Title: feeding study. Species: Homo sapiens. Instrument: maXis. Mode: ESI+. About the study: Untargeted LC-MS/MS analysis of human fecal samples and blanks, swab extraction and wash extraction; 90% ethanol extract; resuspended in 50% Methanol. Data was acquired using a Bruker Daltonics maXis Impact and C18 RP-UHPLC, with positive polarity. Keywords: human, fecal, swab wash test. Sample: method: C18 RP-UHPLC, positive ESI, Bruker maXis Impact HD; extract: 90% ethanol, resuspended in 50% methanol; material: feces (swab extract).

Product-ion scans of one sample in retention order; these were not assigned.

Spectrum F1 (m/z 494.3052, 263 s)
494.3053 (100)
133.0956 (7)
491.2964 (7)
491.7983 (5)
89.0665 (5)
177.1247 (4)
144.0874 (3)
492.2983 (2)
166.1019 (1)
221.1543 (1)
233.0875 (1)
469.2814 (1)
277.1161 (1)
188.1159 (1)
492.7968 (1)
251.0994 (1)
240.1288 (1)
196.0989 (1)
199.1086 (1)
87.0501 (1)

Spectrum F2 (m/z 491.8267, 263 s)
133.0955 (100)
89.0664 (72)
177.1251 (54)
144.0872 (26)
166.1022 (15)
221.1540 (14)
277.1160 (9)
469.2819 (9)
233.0867 (8)
102.0748 (7)
218.1155 (6)
124.0894 (6)
134.0993 (6)
240.1285 (6)
131.0792 (6)
196.0993 (5)
188.1164 (5)
262.1428 (5)
251.0992 (5)
479.2794 (5)
87.0505 (5)
469.7821 (4)

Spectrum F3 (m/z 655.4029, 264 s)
655.4001 (100)
652.3914 (25)
652.8931 (15)
653.3939 (8)
133.0958 (8)
437.2682 (6)
89.0666 (5)
481.2975 (5)
393.2392 (4)
349.2095 (4)
525.3277 (3)
305.1805 (3)
177.1251 (3)
653.8951 (3)
261.1506 (2)
217.1207 (2)
155.0816 (1)
569.3565 (1)
630.3787 (1)
438.2722 (1)
287.1699 (1)
87.0504 (1)

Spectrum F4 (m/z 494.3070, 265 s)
494.3068 (100)
133.0959 (73)
89.0669 (54)
177.1250 (24)
102.0753 (19)
124.0899 (16)
73.0347 (10)
87.0510 (10)
80.0609 (9)
491.2971 (8)
491.8004 (5)
146.1047 (5)
134.0987 (5)
155.1113 (5)
221.1552 (4)
492.2947 (4)
144.0871 (4)
111.0817 (4)
90.0700 (4)
131.0788 (3)
178.1295 (2)
175.1087 (2)

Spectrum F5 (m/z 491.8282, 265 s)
133.0959 (100)
89.0666 (87)
177.1254 (33)
102.0752 (32)
124.0898 (22)
73.0346 (18)
80.0609 (14)
87.0509 (13)
146.1044 (8)
134.0993 (5)
131.0794 (5)
155.1106 (5)
103.0465 (4)
221.1555 (4)
111.0813 (4)
144.0868 (4)
90.0698 (4)
175.1100 (3)
178.1300 (2)
117.0994 (2)
113.0682 (2)
159.1130 (2)

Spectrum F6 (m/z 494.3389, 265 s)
89.0669 (100)
133.0962 (83)
102.0755 (29)
177.1257 (25)
73.0345 (23)
124.0901 (22)
80.0613 (17)
87.0511 (15)
134.1002 (7)
146.1052 (5)
155.1111 (5)
90.0701 (4)
221.1553 (4)
111.0820 (4)
491.2981 (3)
131.0793 (3)
491.8035 (2)
117.1007 (2)
492.2961 (2)
113.0695 (2)
178.1304 (2)
144.0871 (2)

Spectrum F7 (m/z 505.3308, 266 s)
133.0961 (100)
89.0670 (85)
177.1257 (52)
144.0876 (20)
102.0756 (13)
221.1553 (12)
124.0902 (11)
166.1025 (9)
134.0995 (8)
87.0510 (7)
73.0346 (6)
131.0802 (5)
178.1289 (5)
146.1048 (5)
90.0708 (5)
80.0612 (5)
155.1107 (5)
331.1988 (4)
479.2819 (4)
175.1113 (4)
419.2565 (3)
435.2553 (3)

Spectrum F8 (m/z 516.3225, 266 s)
516.3229 (100)
133.0962 (6)
513.3138 (6)
89.0669 (5)
513.8156 (5)
177.1260 (4)
144.0881 (3)
514.3141 (2)
166.1025 (1)
221.1557 (1)
188.1175 (1)
514.8159 (1)
491.2982 (1)

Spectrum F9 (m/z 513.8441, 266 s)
133.0961 (100)
89.0670 (79)
177.1257 (65)
144.0878 (33)
221.1550 (18)
166.1028 (16)
188.1170 (9)
491.2997 (8)
102.0755 (8)
134.0997 (7)
277.1173 (7)
131.0806 (7)
87.0508 (7)
124.0898 (6)
233.0872 (6)
265.1840 (6)
90.0700 (5)
251.0995 (5)
199.1082 (5)
178.1288 (5)
435.2515 (5)
155.1113 (5)

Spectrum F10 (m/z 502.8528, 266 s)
133.0961 (100)
89.0669 (88)
177.1255 (47)
144.0881 (16)
124.0901 (12)
221.1551 (11)
102.0760 (11)
87.0514 (9)
501.2992 (9)
131.0795 (7)
166.1032 (7)
134.0995 (6)
73.0343 (6)
80.0610 (5)
155.1110 (5)
175.1092 (4)
90.0703 (4)
375.1835 (4)
146.1042 (4)
178.1282 (4)
287.1675 (3)
479.2831 (3)

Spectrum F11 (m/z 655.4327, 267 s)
133.0965 (100)
89.0670 (73)
177.1259 (32)
652.3937 (24)
87.0517 (18)
652.8967 (14)
155.0818 (12)
111.0531 (10)
653.3957 (9)
137.0703 (8)
113.0690 (8)
195.1387 (8)
131.0804 (8)
287.1708 (8)
239.1685 (7)
134.1000 (7)
199.1118 (7)
175.1102 (7)
331.2009 (7)
243.1416 (7)
437.2707 (6)
481.3005 (6)

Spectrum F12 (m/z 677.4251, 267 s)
677.4182 (100)
133.0965 (29)
674.4092 (26)
89.0672 (19)
674.9106 (16)
177.1263 (10)
675.4122 (8)
481.3002 (7)
437.2719 (6)
87.0514 (5)
393.2411 (5)
525.3295 (5)
155.0826 (4)
305.1808 (4)
349.2118 (4)
287.1718 (3)
111.0530 (3)
569.3608 (3)
675.9131 (3)
199.1124 (3)
261.1519 (3)
137.0709 (3)

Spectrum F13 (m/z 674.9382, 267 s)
133.0965 (100)
89.0671 (63)
177.1260 (31)
481.2999 (16)
87.0514 (14)
111.0528 (14)
155.0821 (13)
393.2405 (13)
437.2699 (13)
525.3301 (12)
305.1810 (10)
287.1719 (10)
137.0709 (10)
199.1126 (10)
349.2105 (9)
331.2027 (9)
243.1417 (8)
131.0809 (8)
175.1100 (8)
261.1513 (7)
239.1667 (7)
375.2301 (7)

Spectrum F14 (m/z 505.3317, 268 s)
133.0967 (100)
89.0672 (90)
177.1265 (47)
102.0760 (20)
144.0882 (18)
124.0901 (15)
503.3029 (14)
468.3427 (11)
221.1572 (10)
131.0797 (10)
87.0514 (10)
146.1048 (8)
155.1128 (8)
156.0891 (7)
484.3394 (7)
134.1008 (6)
437.2689 (6)
180.1159 (6)
73.0346 (6)
90.0704 (6)
305.1805 (6)
393.2378 (6)

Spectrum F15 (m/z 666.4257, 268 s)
133.0965 (100)
89.0672 (73)
437.2694 (54)
481.2997 (44)
177.1264 (38)
525.3306 (36)
305.1809 (34)
393.2426 (34)
349.2116 (26)
261.1520 (21)
569.3578 (20)
438.2716 (17)
526.3326 (15)
87.0513 (14)
243.1410 (13)
155.0821 (13)
482.3013 (12)
137.0704 (11)
217.1221 (11)
113.0675 (11)
613.3938 (10)
111.0522 (10)

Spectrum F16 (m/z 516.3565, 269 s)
89.0673 (100)
133.0970 (92)
102.0763 (33)
177.1265 (25)
124.0908 (22)
73.0351 (19)
80.0615 (18)
87.0516 (15)
146.1059 (8)
155.1117 (6)
134.1010 (6)
131.0814 (5)
90.0706 (4)
111.0829 (4)
221.1565 (4)
513.3160 (4)
513.8175 (4)
115.0849 (3)
175.1103 (3)
117.1014 (3)
144.0889 (2)
113.0689 (2)

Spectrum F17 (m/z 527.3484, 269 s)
133.0968 (100)
89.0673 (83)
177.1263 (45)
144.0887 (18)
102.0762 (11)
124.0908 (10)
221.1570 (10)
166.1032 (8)
87.0513 (8)
134.1000 (7)
73.0353 (5)
80.0609 (5)
90.0713 (5)
155.1114 (5)
131.0807 (5)
146.1055 (4)
178.1298 (4)
525.3292 (4)
175.1105 (4)
523.3137 (3)
117.1001 (3)
188.1189 (3)

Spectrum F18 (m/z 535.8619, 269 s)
133.0968 (100)
89.0673 (82)
177.1267 (60)
144.0884 (32)
221.1569 (18)
166.1033 (17)
102.0759 (11)
124.0911 (9)
188.1187 (8)
87.0521 (7)
155.1121 (6)
134.1004 (5)
131.0804 (5)
265.1882 (5)
103.0471 (5)
513.3206 (4)
175.1108 (4)
90.0704 (4)
178.1304 (4)
80.0620 (4)
73.0346 (4)
262.1457 (4)

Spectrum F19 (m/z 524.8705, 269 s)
133.0968 (100)
89.0674 (82)
177.1270 (47)
102.0764 (18)
144.0886 (16)
124.0905 (12)
221.1568 (12)
523.3126 (10)
87.0515 (10)
166.1033 (6)
131.0809 (6)
103.0473 (5)
80.0613 (5)
155.1118 (5)
73.0354 (5)
134.1012 (5)
146.1054 (4)
175.1100 (4)
479.2847 (4)
178.1291 (3)
90.0710 (3)
117.1001 (3)

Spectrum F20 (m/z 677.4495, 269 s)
133.0966 (100)
89.0673 (68)
177.1265 (37)
674.4103 (26)
674.9121 (16)
87.0516 (13)
155.0832 (12)
137.0703 (10)
175.1104 (9)
131.0808 (9)
675.4160 (9)
481.3013 (9)
199.1126 (8)
134.1001 (8)
195.1392 (8)
437.2716 (7)
111.0539 (7)
243.1420 (7)
287.1733 (7)
113.0687 (7)
283.1977 (7)
375.2324 (6)

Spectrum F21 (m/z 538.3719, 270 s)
133.0973 (100)
89.0676 (86)
102.0763 (33)
177.1273 (29)
124.0910 (22)
80.0616 (16)
73.0355 (15)
87.0516 (14)
155.1122 (9)
146.1062 (8)
134.1003 (7)
131.0816 (6)
535.3334 (5)
90.0710 (5)
221.1573 (4)
111.0822 (4)
535.8349 (3)
144.0892 (3)
178.1302 (3)
175.1109 (3)
117.1010 (3)
159.1143 (2)

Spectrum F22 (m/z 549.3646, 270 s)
133.0972 (100)
89.0676 (70)
177.1272 (51)
144.0892 (21)
221.1568 (13)
102.0764 (10)
124.0913 (10)
166.1039 (10)
134.1009 (8)
87.0519 (7)
131.0811 (6)
155.1124 (6)
178.1305 (5)
175.1116 (5)
80.0618 (4)
146.1058 (4)
90.0711 (4)
188.1190 (4)
73.0355 (4)
117.1009 (3)
331.2017 (3)
265.1869 (3)

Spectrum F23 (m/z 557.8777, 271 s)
133.0972 (100)
89.0677 (65)
177.1271 (57)
144.0890 (36)
166.1039 (23)
221.1575 (18)
188.1185 (10)
134.1012 (8)
124.0913 (7)
131.0814 (6)
102.0765 (6)
87.0518 (6)
178.1310 (5)
265.1861 (5)
175.1106 (5)
155.1128 (4)
331.2015 (4)
287.1708 (4)
90.0707 (4)
523.3168 (3)
435.2567 (3)
210.1335 (3)

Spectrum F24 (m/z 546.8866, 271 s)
133.0972 (100)
89.0677 (77)
177.1271 (53)
144.0889 (19)
221.1567 (13)
102.0763 (13)
124.0915 (12)
545.3325 (12)
166.1041 (9)
87.0523 (8)
134.1009 (7)
155.1120 (7)
131.0810 (6)
80.0613 (5)
73.0352 (4)
175.1107 (4)
146.1059 (4)
178.1302 (4)
265.1866 (3)
90.0706 (3)
435.2566 (3)
523.3175 (3)

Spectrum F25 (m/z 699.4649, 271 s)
133.0971 (100)
89.0677 (57)
177.1269 (41)
696.4267 (22)
696.9272 (15)
87.0519 (13)
155.0838 (11)
697.4285 (9)
131.0811 (8)
175.1105 (8)
199.1138 (8)
137.0716 (7)
111.0539 (7)
134.1009 (7)
525.3325 (7)
243.1437 (7)
437.2733 (7)
287.1738 (7)
481.3020 (7)
113.0693 (6)
331.2034 (6)
239.1695 (6)

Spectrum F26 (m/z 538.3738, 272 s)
133.0975 (100)
89.0678 (88)
177.1274 (30)
102.0768 (27)
124.0913 (25)
73.0356 (16)
80.0620 (13)
87.0521 (12)
155.1126 (8)
146.1066 (7)
134.1010 (7)
111.0824 (6)
144.0892 (5)
535.3341 (5)
90.0717 (4)
175.1129 (4)
131.0818 (4)
117.1008 (4)
221.1589 (4)
535.8331 (4)
536.3327 (3)
178.1313 (2)

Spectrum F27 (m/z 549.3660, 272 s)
133.0975 (100)
89.0678 (75)
177.1277 (42)
144.0895 (18)
102.0766 (12)
221.1572 (12)
124.0916 (11)
87.0522 (10)
166.1047 (9)
134.1012 (7)
80.0618 (6)
131.0826 (5)
155.1126 (5)
73.0355 (4)
146.1058 (4)
178.1312 (4)
188.1190 (3)
90.0713 (3)
525.3356 (3)
111.0833 (3)
175.1104 (3)
117.1009 (2)

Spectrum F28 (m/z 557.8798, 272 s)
133.0975 (100)
89.0678 (74)
177.1274 (37)
102.0766 (23)
124.0917 (23)
87.0522 (12)
73.0353 (10)
80.0620 (9)
155.1126 (9)
146.1063 (9)
144.0895 (8)
221.1580 (6)
131.0819 (6)
134.1009 (5)
166.1043 (4)
111.0828 (4)
117.1016 (4)
175.1113 (4)
178.1311 (3)
103.0479 (2)
188.1196 (2)
90.0714 (2)

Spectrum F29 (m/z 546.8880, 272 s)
133.0974 (100)
89.0678 (78)
177.1272 (45)
144.0899 (16)
545.3327 (16)
124.0916 (14)
221.1581 (14)
102.0770 (13)
103.0478 (11)
166.1042 (9)
87.0515 (8)
80.0620 (7)
134.1010 (6)
437.2736 (6)
146.1069 (6)
481.3045 (6)
393.2438 (6)
73.0363 (6)
131.0812 (5)
175.1116 (5)
155.1118 (5)
525.3329 (4)

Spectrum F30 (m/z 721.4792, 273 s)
133.0977 (100)
89.0680 (59)
177.1275 (40)
718.4451 (19)
718.9466 (16)
87.0520 (15)
155.0841 (12)
111.0541 (10)
134.1008 (9)
175.1117 (9)
239.1691 (8)
481.3042 (8)
131.0822 (7)
525.3350 (7)
221.1574 (7)
719.4476 (7)
437.2737 (6)
287.1732 (6)
199.1142 (6)
283.2010 (6)
331.2035 (6)
137.0718 (6)

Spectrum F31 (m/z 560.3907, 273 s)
133.0980 (100)
89.0681 (86)
177.1279 (32)
102.0770 (30)
124.0919 (26)
80.0623 (16)
73.0356 (16)
87.0524 (13)
146.1073 (8)
155.1131 (8)
134.1016 (7)
131.0820 (6)
90.0719 (5)
221.1582 (4)
111.0831 (4)
117.1015 (3)
175.1128 (3)
178.1311 (3)
144.0893 (2)
557.3514 (2)
113.0700 (2)
557.8548 (2)

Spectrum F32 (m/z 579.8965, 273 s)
133.0979 (100)
89.0680 (61)
177.1278 (56)
144.0900 (32)
166.1048 (21)
221.1584 (17)
188.1198 (9)
124.0916 (7)
134.1010 (7)
102.0766 (7)
87.0524 (6)
155.1129 (6)
178.1316 (5)
131.0818 (4)
210.1345 (4)
175.1117 (4)
265.1877 (4)
146.1070 (4)
419.2638 (3)
199.1124 (3)
90.0717 (3)
569.3661 (3)

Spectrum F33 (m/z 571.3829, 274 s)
133.0980 (100)
89.0681 (74)
177.1279 (48)
144.0900 (19)
221.1582 (13)
102.0769 (13)
124.0917 (12)
166.1048 (9)
87.0524 (9)
134.1017 (8)
155.1125 (7)
131.0828 (6)
146.1066 (5)
80.0622 (5)
178.1314 (5)
90.0722 (4)
73.0355 (4)
188.1204 (4)
175.1131 (3)
569.3633 (3)
117.1011 (3)
568.3563 (3)

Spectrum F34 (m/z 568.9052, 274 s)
133.0979 (100)
89.0681 (66)
177.1283 (46)
144.0895 (15)
102.0769 (14)
124.0920 (12)
567.3497 (11)
221.1584 (11)
87.0523 (8)
166.1051 (7)
155.1126 (7)
134.1016 (6)
146.1065 (6)
131.0819 (6)
80.0619 (5)
103.0483 (4)
117.1014 (4)
73.0352 (4)
178.1317 (3)
175.1120 (3)
90.0723 (3)
265.1905 (2)

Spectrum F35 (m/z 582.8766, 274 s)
582.8768 (100)
133.0979 (66)
89.0681 (43)
177.1279 (29)
102.0771 (14)
124.0919 (14)
144.0898 (8)
146.1065 (7)
155.1130 (6)
87.0523 (6)
80.0622 (5)
221.1586 (5)
579.8693 (5)
73.0353 (5)
134.1015 (5)
166.1044 (4)
131.0826 (3)
580.3693 (3)
178.1319 (2)
188.1200 (2)
175.1122 (2)
111.0833 (2)

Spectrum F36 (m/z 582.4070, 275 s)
133.0984 (100)
89.0684 (75)
177.1284 (34)
102.0773 (25)
124.0924 (23)
87.0526 (12)
80.0626 (11)
155.1134 (11)
146.1075 (10)
73.0361 (10)
134.1017 (6)
131.0824 (6)
221.1586 (5)
111.0837 (5)
144.0906 (4)
579.3686 (4)
90.0719 (4)
117.1026 (4)
175.1131 (3)
166.1051 (3)
178.1318 (3)
113.0705 (2)

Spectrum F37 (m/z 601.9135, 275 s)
133.0984 (100)
89.0683 (56)
177.1286 (54)
144.0902 (34)
166.1057 (24)
221.1588 (18)
188.1206 (11)
124.0922 (8)
102.0774 (7)
87.0525 (7)
134.1021 (6)
155.1133 (6)
131.0824 (5)
210.1353 (5)
178.1319 (5)
175.1128 (5)
265.1891 (5)
146.1067 (3)
90.0720 (3)
479.2906 (3)
309.2203 (3)
80.0625 (3)

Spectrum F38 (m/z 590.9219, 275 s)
343.1975 (100)
133.0984 (30)
344.2009 (20)
89.0684 (19)
177.1287 (15)
466.2780 (10)
467.2835 (8)
144.0901 (5)
589.3669 (4)
221.1586 (4)
102.0772 (4)
124.0920 (4)
345.2039 (3)
155.1136 (3)
166.1057 (2)
87.0529 (2)
468.2888 (2)
131.0824 (2)
134.1020 (2)
146.1071 (2)
80.0623 (1)
175.1129 (1)

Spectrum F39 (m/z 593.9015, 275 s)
343.1975 (100)
344.2008 (24)
133.0984 (23)
89.0684 (16)
591.3727 (13)
177.1284 (12)
466.2773 (8)
467.2835 (8)
592.3757 (6)
144.0904 (4)
345.2035 (3)
221.1591 (3)
102.0774 (3)
124.0920 (3)
166.1051 (2)
468.2889 (2)
87.0525 (2)
155.1133 (2)
134.1020 (2)
146.1074 (1)
131.0828 (1)
80.0621 (1)

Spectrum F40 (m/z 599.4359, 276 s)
133.0984 (100)
89.0684 (61)
177.1287 (55)
144.0901 (32)
166.1055 (21)
221.1590 (17)
188.1205 (10)
124.0923 (9)
102.0772 (9)
155.1133 (8)
131.0822 (6)
134.1022 (6)
87.0525 (6)
175.1128 (5)
146.1073 (5)
178.1321 (4)
265.1892 (4)
199.1436 (4)
210.1353 (4)
80.0624 (4)
117.1023 (4)
435.2599 (3)

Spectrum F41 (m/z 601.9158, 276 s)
133.0989 (100)
89.0686 (69)
177.1292 (46)
102.0777 (20)
124.0927 (18)
144.0908 (14)
221.1599 (11)
87.0527 (11)
80.0626 (10)
155.1140 (10)
166.1059 (8)
73.0363 (7)
146.1081 (7)
134.1021 (6)
131.0825 (6)
117.1029 (5)
188.1216 (4)
175.1142 (4)
178.1331 (3)
90.0726 (3)
111.0836 (3)
103.0495 (3)

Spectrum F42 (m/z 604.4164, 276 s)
133.0987 (100)
89.0686 (59)
177.1293 (38)
124.0926 (22)
102.0777 (21)
155.1142 (12)
80.0628 (9)
87.0528 (9)
146.1076 (9)
144.0910 (8)
221.1593 (7)
601.3843 (7)
134.1025 (7)
73.0363 (6)
131.0827 (6)
166.1060 (5)
601.8870 (4)
175.1136 (4)
178.1323 (3)
111.0835 (3)
117.1018 (3)
90.0719 (2)

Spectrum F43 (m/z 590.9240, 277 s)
343.1987 (100)
344.2033 (29)
466.2788 (8)
467.2854 (7)
468.2925 (4)
345.2068 (4)
133.0988 (4)
89.0686 (3)
469.3004 (2)
177.1293 (2)

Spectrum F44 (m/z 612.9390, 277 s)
133.0987 (100)
89.0686 (61)
177.1293 (52)
144.0909 (17)
611.3842 (16)
221.1594 (15)
124.0927 (13)
102.0776 (12)
155.1142 (10)
166.1058 (9)
87.0529 (8)
134.1020 (7)
131.0831 (6)
146.1075 (6)
175.1133 (5)
80.0626 (5)
178.1322 (5)
188.1213 (4)
265.1898 (4)
199.1443 (3)
90.0725 (3)
117.1026 (3)

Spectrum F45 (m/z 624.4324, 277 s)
133.0988 (100)
89.0687 (63)
177.1292 (59)
622.0892 (43)
144.0908 (34)
166.1061 (26)
221.1596 (18)
188.1214 (12)
134.1025 (8)
124.0926 (7)
102.0775 (7)
155.1140 (6)
87.0528 (6)
178.1328 (6)
540.0590 (5)
131.0831 (5)
210.1359 (5)
265.1902 (5)
175.1138 (4)
613.3982 (4)
199.1445 (4)
309.2208 (3)

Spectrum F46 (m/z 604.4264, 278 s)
133.0992 (100)
89.0689 (76)
177.1298 (35)
102.0778 (28)
124.0931 (25)
87.0533 (12)
80.0627 (11)
73.0363 (10)
155.1141 (10)
146.1080 (9)
134.1027 (7)
144.0912 (5)
131.0829 (5)
221.1609 (5)
175.1142 (4)
90.0729 (4)
111.0839 (4)
601.3903 (3)
117.1027 (3)
166.1066 (3)
178.1330 (3)
601.8903 (3)

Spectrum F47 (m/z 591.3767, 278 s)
343.1998 (100)
344.2054 (42)
591.3765 (21)
466.2807 (7)
467.2869 (7)
468.2950 (7)
345.2090 (7)
469.3024 (4)

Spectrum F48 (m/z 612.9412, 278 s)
133.0991 (100)
89.0690 (69)
177.1296 (51)
144.0913 (18)
124.0928 (13)
611.3864 (13)
221.1597 (12)
365.1846 (11)
102.0778 (11)
155.1144 (11)
166.1063 (9)
87.0532 (9)
146.1087 (7)
134.1028 (6)
80.0631 (6)
131.0830 (6)
103.0493 (5)
175.1144 (5)
366.1882 (5)
117.1024 (4)
188.1216 (4)
490.2784 (4)

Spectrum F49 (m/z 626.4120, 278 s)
626.4111 (100)
133.0993 (72)
89.0689 (43)
177.1296 (29)
102.0779 (15)
124.0931 (15)
155.1143 (8)
87.0531 (7)
144.0910 (7)
146.1082 (6)
80.0628 (6)
221.1602 (5)
134.1028 (5)
73.0361 (4)
623.4026 (4)
166.1064 (4)
131.0832 (4)
623.9029 (3)
175.1144 (3)
178.1331 (3)
117.1027 (3)
111.0839 (2)

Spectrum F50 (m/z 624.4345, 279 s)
133.0991 (100)
89.0689 (67)
622.0910 (41)
177.1297 (40)
102.0778 (22)
124.0930 (22)
155.1144 (12)
146.1081 (11)
87.0529 (10)
80.0627 (9)
144.0914 (7)
131.0832 (7)
73.0362 (7)
221.1600 (6)
134.1026 (6)
175.1138 (5)
540.0613 (5)
166.1069 (4)
117.1028 (3)
178.1333 (3)
111.0838 (3)
199.1452 (3)

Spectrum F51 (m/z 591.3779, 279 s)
343.2006 (100)
344.2052 (40)
591.3777 (18)
466.2813 (7)
467.2879 (7)
345.2092 (6)
468.2946 (4)
469.3030 (2)

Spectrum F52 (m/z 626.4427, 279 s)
133.0994 (100)
89.0691 (63)
177.1300 (36)
102.0780 (26)
124.0932 (23)
80.0631 (11)
155.1145 (11)
87.0532 (10)
146.1084 (9)
73.0366 (8)
134.1033 (7)
221.1613 (6)
131.0834 (5)
144.0913 (5)
623.0933 (4)
111.0846 (4)
117.1030 (4)
623.4039 (4)
166.1066 (3)
175.1138 (3)
178.1334 (3)
90.0732 (3)

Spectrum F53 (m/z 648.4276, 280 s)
648.4276 (100)
133.0995 (24)
89.0690 (13)
177.1304 (12)
144.0917 (6)
645.4193 (5)
166.1066 (4)
221.1607 (3)
124.0932 (3)
102.0782 (3)
645.9214 (3)
188.1224 (2)
155.1144 (2)
134.1036 (2)
146.1088 (2)
87.0532 (2)
131.0837 (1)
80.0626 (1)
175.1142 (1)
646.4216 (1)
178.1332 (1)
117.1028 (1)

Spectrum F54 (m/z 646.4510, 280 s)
133.0994 (100)
89.0690 (60)
177.1300 (50)
124.0935 (20)
102.0782 (16)
144.0916 (14)
155.1147 (12)
221.1607 (12)
166.1071 (9)
146.1083 (9)
87.0532 (9)
80.0632 (6)
134.1029 (6)
131.0836 (6)
188.1221 (5)
73.0364 (5)
178.1331 (4)
175.1138 (4)
199.1453 (4)
265.1913 (3)
117.1033 (3)
111.0848 (3)

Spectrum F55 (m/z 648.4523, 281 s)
133.0984 (100)
89.0685 (67)
177.1288 (41)
102.0773 (23)
124.0922 (22)
155.1136 (13)
87.0526 (12)
80.0626 (9)
146.1075 (9)
221.1595 (8)
73.0359 (7)
134.1021 (7)
131.0820 (6)
144.0908 (6)
166.1056 (5)
645.4119 (4)
175.1123 (4)
117.1021 (4)
111.0831 (4)
90.0719 (4)
178.1324 (3)
645.9142 (3)

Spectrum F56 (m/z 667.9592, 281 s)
133.0985 (100)
177.1288 (62)
89.0685 (53)
144.0904 (37)
166.1056 (29)
221.1591 (18)
188.1206 (17)
134.1021 (8)
210.1358 (8)
155.1137 (7)
87.0528 (7)
265.1891 (7)
131.0826 (6)
175.1132 (6)
102.0773 (6)
124.0919 (6)
178.1324 (5)
199.1436 (4)
232.1504 (4)
146.1079 (3)
657.4278 (3)

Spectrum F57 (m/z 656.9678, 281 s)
133.0984 (100)
89.0684 (64)
177.1287 (55)
144.0907 (21)
655.4130 (19)
221.1591 (15)
166.1057 (13)
102.0775 (11)
124.0923 (10)
155.1136 (9)
87.0528 (7)
134.1017 (7)
146.1076 (6)
131.0821 (6)
178.1327 (5)
175.1120 (5)
188.1207 (5)
80.0627 (4)
265.1893 (4)
90.0720 (3)
117.1017 (3)
199.1444 (3)

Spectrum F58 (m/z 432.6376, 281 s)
89.0684 (100)
133.0981 (90)
73.0360 (37)
102.0773 (28)
177.1286 (25)
124.0918 (20)
80.0625 (19)
87.0526 (16)
247.0761 (11)
134.1015 (7)
90.0723 (5)
111.0834 (5)
221.1558 (5)
117.1018 (4)
131.0828 (4)
146.1074 (4)
196.1031 (4)
73.0733 (3)
178.1319 (3)
115.0866 (3)
155.1119 (3)
159.1163 (3)

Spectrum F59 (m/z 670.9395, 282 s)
670.9398 (100)
133.0984 (26)
177.1288 (16)
89.0684 (13)
144.0903 (10)
166.1055 (7)
667.9322 (5)
188.1209 (4)
221.1587 (4)
667.4274 (4)
124.0925 (2)
102.0774 (2)
668.4285 (2)
210.1357 (2)
155.1138 (2)
134.1019 (2)
87.0527 (2)
178.1317 (2)
131.0830 (1)
175.1127 (1)
146.1078 (1)
265.1896 (1)

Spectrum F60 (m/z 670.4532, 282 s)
133.0963 (100)
89.0672 (60)
177.1258 (42)
102.0756 (20)
124.0904 (20)
155.1114 (11)
87.0512 (11)
144.0877 (10)
221.1555 (9)
146.1048 (8)
80.0613 (8)
667.4183 (8)
166.1029 (8)
131.0805 (7)
134.0998 (6)
73.0348 (6)
667.9214 (6)
175.1106 (5)
188.1179 (5)
117.1002 (4)
178.1289 (3)
113.0687 (3)
